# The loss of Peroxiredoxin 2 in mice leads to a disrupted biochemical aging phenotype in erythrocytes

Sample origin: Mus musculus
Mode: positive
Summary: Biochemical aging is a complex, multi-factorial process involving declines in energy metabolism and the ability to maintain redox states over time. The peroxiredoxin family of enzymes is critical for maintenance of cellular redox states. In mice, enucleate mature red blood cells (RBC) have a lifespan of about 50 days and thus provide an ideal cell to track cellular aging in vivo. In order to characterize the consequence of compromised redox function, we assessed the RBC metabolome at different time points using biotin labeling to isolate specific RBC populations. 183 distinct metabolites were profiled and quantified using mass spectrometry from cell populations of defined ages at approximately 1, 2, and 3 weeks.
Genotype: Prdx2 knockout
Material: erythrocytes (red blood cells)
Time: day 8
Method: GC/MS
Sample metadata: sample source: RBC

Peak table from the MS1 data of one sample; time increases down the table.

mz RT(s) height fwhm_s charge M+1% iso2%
96.0 473 8.2e4 2 - - -
188.1 473 6.3e4 2 - - -
193.2 474 7.8e4 2 - - -
299.0 475 8.0e4 1 - - -
188.3 475 5.9e4 3 - - -
206.5 476 1.5e5 2 - - -
133.0 476 9.3e4 4 1 18 -
188.0 476 7.1e4 1 - - -
74.0 477 9.0e4 1 - - -
59.0 477 6.3e4 1 - - -
146.0 478 8.0e4 3 - - -
190.9 479 8.3e4 5 - - -
96.1 479 6.9e4 1 - - -
148.2 479 1.0e5 1 - - -
74.4 479 7.3e4 3 - - -
71.8 479 7.0e4 2 - - -
131.2 479 5.9e4 2 - - -
149.1 481 6.9e4 1 - - -
70.1 481 6.9e4 2 - - -
191.2 481 7.5e4 1 - - -
280.8 484 8.0e4 2 - - -
191.2 484 9.5e4 3 - - -
146.4 484 1.4e5 2 - - -
209.2 484 7.5e4 3 - - -
124.2 484 5.9e4 1 - - -
298.7 484 5.7e4 1 - - -
180.1 484 2.1e5 1 1 17 13
149.1 484 1.6e5 1 - - -
103.0 484 1.5e5 1 - - -
76.1 484 1.4e5 2 - - -
104.1 484 1.3e5 1 - - -
193.0 484 1.3e5 2 - - -
130.9 484 1.2e5 2 - - -
178.0 484 8.9e4 1 - - -
135.2 484 8.0e4 2 - - -
145.9 484 7.7e4 4 - - -
192.1 484 7.4e4 1 - - -
179.3 484 7.3e4 2 - - -
63.1 484 7.3e4 1 - - -
145.2 484 7.3e4 2 - - -
59.0 484 6.5e4 3 - - -
96.1 484 6.2e4 4 - - -
298.1 484 6.1e4 2 - - -
208.1 485 2.5e5 2 - - -
193.2 485 1.2e5 3 - - -
71.9 485 1.2e5 4 - - -
71.4 485 1.1e5 2 - - -
78.1 485 8.0e4 2 - - -
268.9 485 6.9e4 1 - - -
153.0 485 6.1e4 1 - - -
120.1 486 6.1e4 1 - - -
218.2 487 1.5e5 1 - - -
100.2 487 1.3e5 1 - - -
202.2 487 9.7e4 1 1 19 -
231.3 487 7.9e4 1 - - -
188.3 488 6.0e4 2 - - -
96.0 488 6.6e4 1 - - -
209.1 488 9.6e4 2 - - -
206.7 489 2.0e5 5 - - -
153.9 489 1.7e5 2 - - -
148.1 489 1.6e5 2 - - -
149.1 489 9.5e4 2 - - -
140.3 489 7.0e4 1 - - -
121.7 489 6.7e4 1 - - -
86.2 489 6.5e4 1 - - -
66.0 489 6.4e4 2 - - -
258.3 489 2.2e5 2 - - -
59.1 489 1.4e5 2 - - -
58.2 489 1.2e5 1 - - -
145.1 489 1.1e5 2 - - -
154.5 489 1.0e5 2 - - -
96.0 489 7.8e4 3 - - -
55.0 489 7.6e4 2 - - -
133.1 489 1.4e5 2 - - -
145.9 489 8.8e4 3 - - -
117.0 489 7.4e4 1 - - -
70.1 489 6.0e4 3 - - -
146.5 490 1.7e5 2 - - -
77.4 491 7.1e4 1 - - -
299.3 491 5.9e4 1 - - -
69.1 492 8.1e4 2 - - -
314.2 493 2.2e5 1 - - -
315.1 493 7.9e4 1 - - -
171.2 493 7.8e4 1 - - -
83.9 493 6.0e4 2 - - -
71.8 493 8.3e4 2 - - -
100.2 493 5.9e4 1 - - -
77.4 494 7.8e4 2 - - -
191.1 494 7.5e4 7 - - -
209.1 495 1.0e5 8 1 26 -
133.1 495 7.4e4 3 - - -
96.2 495 6.9e4 2 - - -
76.6 496 6.6e4 1 - - -
205.5 496 7.6e4 2 - - -
77.3 496 7.9e4 1 - - -
72.1 497 9.0e4 1 - - -
221.2 497 2.0e5 1 - - -
74.2 498 7.2e4 2 - - -
263.3 498 1.7e5 1 1 23 -
206.6 498 1.6e5 2 - - -
